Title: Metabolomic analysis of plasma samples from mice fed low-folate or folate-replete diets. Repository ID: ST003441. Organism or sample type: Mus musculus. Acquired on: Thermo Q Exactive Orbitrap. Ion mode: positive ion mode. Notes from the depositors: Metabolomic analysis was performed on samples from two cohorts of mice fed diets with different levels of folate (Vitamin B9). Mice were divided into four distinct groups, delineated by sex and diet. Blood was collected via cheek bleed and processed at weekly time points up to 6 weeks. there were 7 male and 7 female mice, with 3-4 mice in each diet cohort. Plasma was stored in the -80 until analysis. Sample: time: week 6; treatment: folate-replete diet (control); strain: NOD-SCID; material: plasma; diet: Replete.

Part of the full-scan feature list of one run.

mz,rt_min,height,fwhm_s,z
708.135,9.62,2.8e5,13,-
749.393,9.62,1.9e5,7,-
162.076,9.62,1.7e5,18,-
111.075,9.62,1.6e5,11,-
226.116,9.64,5.0e5,9,-
236.073,9.64,3.7e5,22,-
780.549,9.64,2.8e5,21,-
261.155,9.64,2.6e5,14,-
405.199,9.64,1.9e5,18,-
213.122,9.64,1.7e5,8,-
190.071,9.66,3.7e5,11,-
716.194,9.66,2.8e5,15,-
212.053,9.66,2.7e5,7,-
212.175,9.66,1.8e5,16,-
716.285,9.68,2.6e5,14,-
781.555,9.68,2.4e5,14,-
674.808,9.68,2.3e5,11,-
178.059,9.68,2.2e5,13,-
128.954,9.68,1.5e5,5,-
235.080,9.70,5.1e5,21,-
743.490,9.70,2.8e5,16,-
829.276,9.70,2.8e5,9,-
168.044,9.70,2.4e5,8,-
710.784,9.70,2.1e5,14,-
290.087,9.70,1.2e5,6,-
212.087,9.72,4.9e5,32,-
241.079,9.72,4.3e5,11,-
202.071,9.72,2.4e5,11,-
683.176,9.72,2.2e5,11,-
191.040,9.72,2.0e5,11,-
193.095,9.72,2.0e5,11,-
255.134,9.72,1.8e5,5,-
248.170,9.72,1.6e5,20,-
744.726,9.74,3.8e5,5,-
900.921,9.74,3.5e5,13,-
365.206,9.74,1.9e5,20,-
142.086,9.74,1.5e5,21,-
716.147,9.76,3.2e5,8,-
135.107,9.76,2.4e5,13,-
781.862,9.76,2.3e5,11,-
157.083,9.76,2.3e5,19,-
734.567,9.76,2.3e5,22,-
175.108,9.76,1.7e5,7,-
245.161,9.78,7.6e5,28,-
329.149,9.78,5.5e5,9,-
685.053,9.78,4.0e5,11,-
676.127,9.78,3.7e5,7,-
744.775,9.78,3.1e5,12,-
600.951,9.78,2.8e5,22,-
787.764,9.78,2.8e5,14,-
145.986,9.78,2.1e5,20,-
99.935,9.78,1.6e5,11,-
175.071,9.80,7.4e5,11,-
909.907,9.80,5.5e5,16,2
750.439,9.80,4.4e5,19,-
150.014,9.80,4.1e5,11,-
803.348,9.80,2.9e5,18,-
310.056,9.80,2.5e5,7,-
750.538,9.80,2.5e5,6,-
445.164,9.80,2.4e5,11,-
101.035,9.80,1.4e5,5,-
679.925,9.80,1.4e5,9,-
88.039,9.82,7.8e5,11,-
288.074,9.82,7.7e5,11,-
708.277,9.82,4.7e5,4,-
216.063,9.82,4.5e5,11,-
238.045,9.82,3.6e5,7,-
79.043,9.82,3.3e5,9,-
384.114,9.82,2.8e5,8,-
135.096,9.82,2.4e5,23,-
109.101,9.82,1.8e5,20,-
194.085,9.84,4.0e5,104,-
803.407,9.84,3.3e5,11,-
743.691,9.84,2.9e5,16,-
853.746,9.84,2.1e5,11,-
99.879,9.84,1.7e5,12,-
600.617,9.86,8.2e5,19,-
750.343,9.86,4.0e5,6,-
716.376,9.86,3.1e5,15,-
92.046,9.86,2.0e5,8,-
708.516,9.86,2.0e5,7,-
150.027,9.86,2.0e5,43,-
750.300,9.88,6.8e5,8,-
159.068,9.88,5.7e5,13,-
793.533,9.88,4.9e5,7,-
176.093,9.88,4.6e5,12,-
646.819,9.88,3.6e5,16,-
791.271,9.88,3.3e5,13,-
192.024,9.88,2.4e5,8,-
423.183,9.88,2.1e5,15,-
208.191,9.88,1.6e5,14,-
131.047,9.90,2.7e5,11,-
74.096,9.90,2.5e5,37,-
262.050,9.90,2.4e5,20,-
814.625,9.90,1.8e5,13,-
387.190,9.92,8.6e5,12,-
159.071,9.92,7.5e5,9,-
716.238,9.92,5.6e5,5,-
142.050,9.92,4.5e5,11,-
744.487,9.92,4.3e5,12,-
